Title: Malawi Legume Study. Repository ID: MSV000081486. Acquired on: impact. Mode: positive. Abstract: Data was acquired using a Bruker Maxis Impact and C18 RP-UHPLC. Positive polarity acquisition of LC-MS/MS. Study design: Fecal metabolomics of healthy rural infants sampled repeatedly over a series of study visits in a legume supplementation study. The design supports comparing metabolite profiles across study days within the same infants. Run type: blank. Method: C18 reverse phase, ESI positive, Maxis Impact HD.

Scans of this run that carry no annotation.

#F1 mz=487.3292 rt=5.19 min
          m/z    Intensität
===========================
      109.026             7
      136.015             6
      177.031             7
      203.047             6
      225.188             5
      256.956             6
      319.022             5
      330.734             8
      340.927            10
      363.072             5
      366.814             7
      381.113             6
      383.074             6
      392.858             5
      399.461             5
      414.001            10
      420.173             5
      420.873             8
      424.187             7
      434.189             5
      449.026             6
      449.288             5
      467.002            14
      472.243             8
      482.060             8
      484.274             5
      485.038             6
      487.326           100

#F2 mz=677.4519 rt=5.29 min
          m/z    Intensität
===========================
       99.988             8
      118.097             8
      132.874            11
      133.087            14
      136.015            12
      136.921            11
      177.115             9
      184.072             8
      196.965             9
      210.906            11
      239.029            10
      269.793            10
      370.660            12
      378.966             8
      393.029            10
      401.816            10
      539.539            11
      556.755             9
      561.012             8
      583.014            11
      591.698            12
      602.982            10
      603.921             8
      612.997             8
      622.091             9
      657.044            10
      675.053             9
      677.444           100

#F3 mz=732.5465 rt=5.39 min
          m/z    Intensität
===========================
      117.092            54
      140.069            85
      151.981            40
      175.130            60
      179.001            50
      180.881            54
      184.079           100
      187.005            44
      211.053            60
      216.931            42
      218.915            62
      232.054            54
      262.979            54
      299.038            44
      333.022            46
      380.989            40
      401.118            50
      412.175            42
      510.815            54
      556.761            46
      574.033            46
      622.262            44
      685.928            77
      692.022            54
      715.506            44
      723.231            44
      729.363            50
      732.539            90

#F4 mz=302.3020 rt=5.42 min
          m/z    Intensität
===========================
       88.049            46
      168.982            54
      196.870            48
      222.042            46
      234.190            34
      258.289           100
      277.966            64
      283.035            42
      283.111            32
      283.304            80
      284.298            96
      288.097            36
      291.150            48
      300.213            38

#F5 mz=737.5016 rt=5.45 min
          m/z    Intensität
===========================
      184.077             3
      201.080             2
      234.192             2
      243.174             1
      273.129             1
      278.912             1
      282.018             1
      344.352             1
      381.146             1
      429.018             1
      433.053             1
      468.022             2
      504.012             2
      505.327             1
      510.860             1
      519.083             1
      538.350             1
      541.426             2
      592.867             1
      593.413             1
      606.947             1
      635.959             2
      662.409             2
      670.080             1
      678.044             1
      712.006             1
      735.476             1
      737.501           100

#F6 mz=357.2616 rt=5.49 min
          m/z    Intensität
===========================
       82.948             8
       96.921             6
      150.999             9
      160.042             6
      184.065             6
      207.133             6
      223.096            13
      231.037             7
      238.946             6
      239.032             9
      270.915             8
      271.281            10
      279.027             6
      279.196             7
      305.040             5
      306.101             7
      310.001             7
      312.003             5
      313.005             6
      313.941             7
      314.865             6
      315.154             8
      316.037            10
      331.128             7
      333.959             6
      355.279            10
      357.261           100

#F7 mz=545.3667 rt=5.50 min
          m/z    Intensität
===========================
      141.001             4
      184.014             7
      185.096             5
      191.149             4
      197.906             5
      216.966             4
      219.955             5
      234.897             6
      249.009             4
      254.951             5
      278.913             5
      279.076             6
      306.950             5
      337.014             6
      340.291             8
      392.000             6
      412.501             5
      453.379             7
      457.384             6
      469.168             7
      493.013             8
      493.115             5
      503.033             5
      507.360             6
      513.191            10
      515.188             4
      516.006             5
      545.365           100

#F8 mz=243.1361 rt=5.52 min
          m/z    Intensität
===========================
       99.985             5
      125.030             5
      151.041             6
      168.885            10
      172.031             5
      179.009             5
      184.871             6
      198.025             8
      201.003             5
      208.187             8
      215.035             5
      218.975             6
      224.900             8
      233.027             6
      236.972             8
      239.976             6
      241.003             6
      243.135           100

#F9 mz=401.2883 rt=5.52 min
          m/z    Intensität
===========================
      133.966             9
      152.078             8
      153.087            13
      154.032             9
      174.955             8
      180.923             8
      188.997             8
      243.935            10
      246.914             7
      278.081             5
      283.953             6
      328.895             8
      333.084             8
      354.216             9
      377.003            20
      380.238             9
      382.005            11
      398.812             5
      399.297            11
      401.285           100

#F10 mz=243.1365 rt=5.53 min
          m/z    Intensität
===========================
       84.960             8
      124.974             6
      148.026             5
      161.029             5
      162.099             4
      191.027             7
      222.019             7
      243.137           100

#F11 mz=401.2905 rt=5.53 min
          m/z    Intensität
===========================
      123.008             7
      133.969             7
      155.061             5
      156.971             5
      177.019             8
      200.024             8
      232.921             4
      247.904             6
      260.063             5
      284.994             7
      288.921             8
      304.974             6
      314.047            12
      329.843             5
      334.965             5
      347.703             5
      352.125             5
      355.853             6
      360.035             7
      371.139             8
      382.339             4
      390.823             5
      392.030             7
      395.314             4
      399.306            10
      401.290           100

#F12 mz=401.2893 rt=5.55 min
          m/z    Intensität
===========================
      140.001             4
      143.015             3
      174.992             3
      177.020             3
      180.145             3
      224.936             3
      244.945             3
      263.109             2
      270.043             2
      275.070             3
      284.996             3
      306.150             3
      317.211             5
      323.056             3
      346.085             3
      348.118             3
      358.014             3
      358.058             3
      362.727             3
      368.000             3
      377.002             4
      379.023             5
      381.844             2
      383.974             3
      384.328             3
      391.777             3
      399.308            13
      401.289           100

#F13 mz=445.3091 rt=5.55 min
          m/z    Intensität
===========================
      117.068            69
      137.053            44
      175.005            56
      179.015            47
      198.042            47
      201.998            83
      205.987            50
      207.028            53
      224.992            50
      241.079            69
      271.915            47
      291.960            69
      296.815            61
      299.230            67
      315.161            97
      319.037            67
      347.139            67
      359.252            47
      377.941           100
      383.176            75
      388.149            67
      401.186            47
      406.972            44
      438.133            58
      440.989            89
      442.302            50
      443.334            47

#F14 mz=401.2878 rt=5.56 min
          m/z    Intensität
===========================
      125.024             3
      131.973             3
      132.931             3
      133.046             4
      133.967             3
      158.946             3
      202.968             5
      205.934             4
      215.014             3
      254.994             3
      283.018             5
      292.900             5
      301.060             4
      307.038             4
      313.072             4
      315.995             4
      358.021             5
      358.939             4
      374.285             3
      377.973             3
      378.003             5
      385.206             3
      390.101             3
      395.035             6
      398.724             4
      399.179             8
      399.308            15
      401.288           100

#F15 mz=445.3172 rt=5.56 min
          m/z    Intensität
===========================
      103.120             5
      115.000            10
      155.080             6
      167.015             6
      167.996             4
      178.011             5
      219.882             8
      223.873            10
      228.980             6
      244.915             6
      245.013             6
      249.095             7
      250.948             5
      257.066             9
      267.001             4
      301.340             8
      325.234             7
      346.183             4
      352.198             7
      362.070             9
      374.387             6
      386.944             6
      421.972             5
      424.187             5
      442.922             5
      443.347             5
      443.796             5
      445.317           100

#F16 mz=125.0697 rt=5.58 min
          m/z    Intensität
===========================
       84.958           100
      102.967            26
      125.073            36

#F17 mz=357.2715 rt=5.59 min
          m/z    Intensität
===========================
      148.895            70
      150.871            70
      177.024            73
      230.925            80
      235.170            53
      241.928            57
      242.948            67
      254.068            80
      256.961            97
      279.228            53
      285.102            83
      292.895            60
      299.032            67
      302.866            70
      304.958            97
      323.397           100
      351.872            63
      355.160            53

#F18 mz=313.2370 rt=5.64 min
          m/z    Intensität
===========================
      105.039            12
      137.058             6
      149.034            11
      149.059            71
      156.149             7
      175.014             5
      218.018             7
      248.897             7
      249.230             9
      268.100            12
      274.063             7
      295.234            16
      303.290             8
      311.264             6
      313.235           100

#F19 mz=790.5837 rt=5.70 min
          m/z    Intensität
===========================
      117.091            53
      184.065            43
      230.855            49
      261.870            43
      278.240            37
      390.841            41
      482.078            43
      502.918            82
      519.863            39
      524.637            43
      529.028            43
      541.020            41
      545.373            67
      562.089            39
      604.076            41
      605.303            65
      671.012            51
      678.607            51
      689.343            41
      704.726            57
      726.000            39
      726.859           100
      730.853            41
      732.653            82
      747.052            47
      749.525            67
      764.959            51
      775.527            45

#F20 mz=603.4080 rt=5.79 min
          m/z    Intensität
===========================
       83.021             6
      110.053             9
      123.119             6
      168.006             7
      186.867             8
      219.021             6
      236.964             7
      254.950             9
      294.895             6
      304.902             7
      328.952            10
      331.953             6
      347.896             6
      361.140             8
      362.971             6
      365.060             6
      369.161             6
      424.933             6
      434.868             6
      494.062            10
      503.119             6
      546.909            12
      554.195             7
      561.379             6
      563.442             7
      565.096             7
      600.399             7
      603.409           100

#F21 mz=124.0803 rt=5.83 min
          m/z    Intensität
===========================
       84.960            50
       94.009           100
      113.962            59

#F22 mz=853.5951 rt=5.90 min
          m/z    Intensität
===========================
      165.036             6
      188.197             6
      300.168             6
      322.914             6
      325.069             7
      333.971             7
      373.119             5
      381.018             7
      413.971             6
      439.073             7
      455.020             7
      466.937             5
      496.875             6
      525.877             5
      546.350             6
      580.137             8
      627.051             7
      653.933             6
      658.027             5
      661.237             5
      792.252             6
      795.083             6
      800.054             8
      813.074             5
      821.327             7
      835.024             5
      850.635             9
      853.594           100

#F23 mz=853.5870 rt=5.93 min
          m/z    Intensität
===========================
       86.095             3
       88.039             3
      136.992             2
      162.997             2
      175.129             4
      196.021             2
      233.175             3
      300.011             3
      302.850             2
      318.761             3
      329.191             2
      366.116             2
      401.031             2
      493.913             3
      529.875             2
      542.777             2
      623.937             2
      679.483             2
      710.932             2
      747.100             3
      752.780             3
      761.061             3
      792.998             4
      796.425             3
      798.399             2
      848.426             2
      849.622             3
      853.588           100

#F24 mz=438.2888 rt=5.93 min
          m/z    Intensität
===========================
      117.087            11
      136.006             7
      137.101            10
      146.064             9
      159.004             8
      168.038             8
      208.966             8
      237.872             9
      266.942            11
      282.885             8
      293.173             9
      317.054             9
      336.116             7
      341.938             7
      343.804             6
      397.096             8
      398.034             9
      407.162             7
      410.830            10
      414.945             6
      418.941             6
      419.007             7
      420.325             6
      421.673             8
      435.293             8
      435.323             7
      435.774             9
      438.292           100

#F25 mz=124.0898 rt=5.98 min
          m/z    Intensität
===========================
       80.053             4
      124.088           100

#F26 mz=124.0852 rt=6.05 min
          m/z    Intensität
===========================
       90.941             7
       97.032             5
      124.085           100

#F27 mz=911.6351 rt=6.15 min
          m/z    Intensität
===========================
       86.097             9
      127.012            11
      161.004             8
      170.899            10
      249.075             7
      369.210             8
      398.890             6
      426.410             6
      443.001             8
      459.922             7
      503.319             7
      566.359             9
      578.802             7
      603.033             7
      610.307            10
      631.820             6
      648.702             6
      663.964             7
      680.907             6
      697.042             6
      786.405             7
      847.362             6
      848.006             7
      850.968             7
      856.478            10
      867.160             6
      907.697            10
      911.634           100

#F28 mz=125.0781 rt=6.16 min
          m/z    Intensität
===========================
       84.959            92
      102.973            18
      120.980            59
      125.082           100

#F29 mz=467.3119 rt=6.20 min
          m/z    Intensität
===========================
       85.107             9
      140.959             6
      140.996            10
      152.993             5
      223.933            10
      233.181             8
      244.173             8
      247.048             9
      285.259             8
      299.272             6
      306.243            10
      316.845             6
      322.277             7
      337.933            10
      358.861            10
      387.006             7
      404.164             8
      405.216             6
      407.865             6
      428.268             7
      429.040             7
      433.037            10
      439.849            12
      443.059             7
      449.837             5
      460.168             7
      464.287             9
      467.313           100

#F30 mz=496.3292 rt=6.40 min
          m/z    Intensität
===========================
       81.036            12
      117.092            20
      153.027            10
      155.010            14
      177.089            17
      202.934            16
      257.871            11
      273.167            12
      302.710             9
      307.887            19
      311.199            20
      313.278            11
      327.022            11
      327.170            12
      339.211            10
      378.818            19
      380.001            12
      393.232            10
      401.147            11
      403.918            14
      412.085            11
      452.502            10
      467.022            16
      470.019            11
      486.329            10
      493.810            20
      494.342            17
      496.331           100
